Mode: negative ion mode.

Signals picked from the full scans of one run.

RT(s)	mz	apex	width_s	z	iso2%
240	734.159	4.1e1	4	-	-
240	784.167	1.2e1	5	-	-
240	112.986	6.1e0	5	-	-
241	223.134	4.4e1	2	-	-
241	421.162	3.9e1	2	-	-
241	161.047	3.3e1	4	-	-
241	697.201	3.1e1	4	-	-
241	825.265	3.1e1	3	-	-
241	836.365	2.8e1	4	-	-
241	813.321	2.3e1	3	-	-
241	113.025	7.2e0	5	-	-
242	828.318	2.9e1	3	-	-
242	697.187	2.2e1	6	-	-
242	307.090	2.0e1	4	-	-
242	925.327	1.6e1	3	-	-
242	829.307	1.5e1	3	-	-
243	973.357	3.4e1	4	-	-
243	991.392	2.8e1	2	-	-
243	650.094	2.0e1	4	-	-
243	207.036	1.4e1	5	-	-
243	740.209	5.7e0	4	-	-
243	137.007	3.5e1	4	-	-
243	118.997	9.1e0	6	-	-
245	179.059	2.7e1	3	-	-
245	785.210	2.2e1	3	-	-
245	116.932	3.2e1	4	-	-
245	734.154	1.2e1	3	-	-
246	178.032	7.1e0	3	-	-
246	447.059	2.7e1	9	-	-
246	757.224	2.0e1	6	-	-
247	811.306	8.1e0	3	-	-
247	178.977	1.0e1	3	-	-
247	419.136	7.8e0	4	-	-
247	536.194	7.1e0	4	-	-
248	667.197	3.4e1	6	-	-
248	206.979	1.2e1	6	-	-
248	118.994	1.0e1	3	-	-
249	674.618	2.3e1	4	-	-
249	102.952	2.1e1	9	-	-
249	1360.353	4.2e1	5	-	-
